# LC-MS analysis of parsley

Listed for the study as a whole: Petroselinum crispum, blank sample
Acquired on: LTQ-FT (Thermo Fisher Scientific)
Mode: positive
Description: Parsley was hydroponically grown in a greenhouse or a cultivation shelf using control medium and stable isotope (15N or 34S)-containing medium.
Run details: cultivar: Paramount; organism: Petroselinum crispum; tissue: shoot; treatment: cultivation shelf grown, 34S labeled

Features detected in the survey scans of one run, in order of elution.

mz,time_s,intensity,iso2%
222.0295,706,5.6e4,-
565.1056,706,5.4e4,-
185.0325,706,4.3e4,-
406.0549,706,4.2e4,-
591.0396,706,2.4e4,-
293.1457,708,8.7e4,-
564.1457,708,7.8e4,-
527.1492,708,6.9e4,-
369.0576,708,3.4e4,-
368.0987,708,3.3e4,-
331.1018,708,3.1e4,-
147.0763,708,1.6e4,-
476.1611,710,8.1e4,-
813.2983,710,3.8e4,-
367.1395,710,3.6e4,-
432.1715,710,2.2e4,-
330.1427,710,1.8e4,-
517.0121,710,1.7e4,-
309.0583,713,6.0e4,7
462.1816,713,5.9e4,-
390.1606,713,2.0e4,-
651.2449,715,3.8e4,-
814.2818,717,2.7e4,-
1179.4104,719,5.3e4,18
1070.3145,719,2.7e4,17
408.0900,719,2.3e4,-
490.1651,719,2.1e4,33
388.1445,721,1.0e5,-
295.1135,721,4.8e4,-
726.2647,721,3.5e4,6
960.3018,721,2.6e4,-
593.0544,721,2.2e4,-
394.1106,721,1.8e4,-
617.1679,721,1.7e4,-
642.1301,721,1.5e4,-
504.1552,723,8.8e4,-
258.1100,723,7.0e4,-
148.0606,723,5.2e4,-
666.2071,723,2.9e4,-
279.0475,723,2.4e4,-
305.1341,723,1.9e4,-
148.0600,725,6.4e4,-
328.1235,725,3.7e4,-
358.1340,725,2.5e4,-
492.1810,725,1.6e4,-
622.2173,727,2.7e4,-
851.2045,729,2.0e4,-
249.0367,731,1.9e4,-
508.1865,731,1.7e4,-
613.8286,731,1.6e4,-
564.2119,733,1.3e5,3
418.0764,737,5.1e4,-
785.2309,737,3.8e4,-
787.2466,737,3.2e4,-
417.1599,737,3.1e4,-
392.1244,737,1.8e4,-
183.0844,737,1.8e4,-
411.0897,739,1.2e5,10
281.0631,739,6.1e4,-
755.2202,739,6.0e4,-
757.2360,739,5.8e4,-
613.8422,739,1.9e4,-
581.5353,739,1.8e4,-
575.1579,741,5.4e4,-
362.1658,741,3.4e4,-
443.1160,741,3.2e4,-
580.1292,741,1.8e4,-
684.2552,741,1.8e4,-
605.1686,741,1.6e4,-
727.2254,743,8.4e4,5
917.2735,743,4.1e4,16
753.2054,743,2.3e4,-
654.2443,743,2.1e4,-
725.2105,745,1.1e5,5
545.1476,745,9.1e4,6
573.1427,745,4.2e4,14
915.2593,745,3.6e4,-
652.2077,745,1.6e4,-
740.1668,745,1.6e4,-
462.1310,745,1.6e4,-
249.0372,747,1.0e5,6
735.1949,747,2.6e4,-
697.2395,747,2.3e4,-
355.1237,747,2.1e4,-
679.2292,747,1.9e4,-
866.3354,747,1.5e4,-
219.0267,749,1.1e5,4
723.1949,749,8.2e4,7
505.1765,749,7.7e4,7
487.1659,749,5.7e4,-
383.0783,749,3.0e4,-
1026.3731,749,2.3e4,-
638.2142,749,2.2e4,-
867.2383,749,2.0e4,-
343.1236,749,1.9e4,-
1209.3560,749,1.7e4,32
517.1766,749,1.5e4,-
441.1004,751,8.6e4,4
669.2450,751,4.5e4,-
864.3196,751,1.9e4,-
275.1240,751,1.9e4,-
543.1452,751,1.8e4,-
535.1873,751,1.7e4,-
249.0372,753,1.1e5,-
689.2704,753,5.0e4,-
639.2344,753,2.3e4,-
385.1342,753,2.0e4,-
657.2443,755,9.7e4,-
857.2533,755,5.3e4,-
659.2606,755,4.2e4,-
462.1819,755,2.9e4,-
315.1286,755,2.7e4,-
695.2006,755,2.6e4,-
629.2500,757,2.2e4,-
1189.4339,759,7.4e4,16
1043.3773,759,2.0e4,-
1227.3922,759,1.7e4,-
645.1274,761,4.7e4,-
607.1721,761,1.6e4,-
351.0687,764,1.3e5,4
323.0739,764,8.8e4,5
594.2611,764,1.8e4,-
693.1852,766,5.5e4,3
665.2616,766,3.5e4,-
665.1907,766,2.0e4,-
482.0313,766,1.9e4,-
473.1981,766,1.6e4,-
783.2183,769,1.2e5,4
885.2497,769,1.0e5,-
738.1535,769,3.9e4,-
603.1541,769,1.7e4,-
476.1620,769,1.5e4,-
513.1230,771,3.1e4,-
675.1764,771,2.0e4,-
446.1880,771,1.7e4,-
867.2404,773,1.2e5,6
423.0910,773,2.4e4,-
609.2252,773,2.2e4,-
1209.3617,773,1.8e4,-
707.1835,773,1.5e4,-
849.2296,775,4.6e4,-
381.0645,775,2.9e4,-
1011.2843,775,2.5e4,-
342.1400,777,9.8e4,-
829.2847,777,3.5e4,-
991.3391,777,1.6e4,-
1135.3837,777,1.6e4,-
691.2501,777,1.6e4,-
649.2391,777,1.5e4,-
685.2416,781,9.6e4,4
325.1080,781,8.7e4,-
973.3278,781,4.9e4,13
307.1030,781,4.0e4,-
523.1884,781,3.0e4,-
361.1349,781,2.6e4,-
388.1740,781,1.8e4,-
365.1062,783,3.6e4,-
707.2235,783,2.7e4,-
360.1441,783,2.4e4,-
847.2961,783,2.2e4,-
271.0817,783,1.8e4,-
613.8576,783,1.6e4,-
342.1401,785,1.1e5,-
526.1263,785,7.7e4,-
666.2471,785,4.0e4,-
527.1216,785,2.2e4,-
1029.2956,787,4.3e4,-
469.1900,787,2.9e4,-
706.1900,789,9.9e4,-
684.2574,789,6.5e4,-
252.1445,789,3.7e4,-
846.3120,789,1.8e4,-
702.2676,791,1.1e5,5
594.2614,791,1.0e5,-
593.1939,791,8.0e4,-
1065.3129,793,8.2e4,11
725.1951,793,2.7e4,-
723.1695,793,2.1e4,-
193.0709,795,3.7e4,-
1044.3838,795,2.2e4,16
263.0164,795,1.8e4,-
738.1509,797,8.8e4,5
783.2171,797,7.0e4,5
712.1995,797,3.3e4,-
883.2576,797,2.4e4,-
541.1414,800,2.7e4,-
900.2054,800,2.0e4,-
381.0866,800,1.8e4,-
291.0476,802,2.1e4,-
231.0266,804,4.9e4,6
588.0980,805,4.8e4,-
391.1422,805,2.1e4,-
630.1080,808,8.2e4,3
601.1555,808,2.2e4,-
645.1270,808,1.8e4,-
725.2335,810,2.9e4,-
1027.3806,810,2.4e4,14
644.0874,814,1.7e4,-
571.2345,817,2.3e4,-
242.0871,819,3.0e4,-
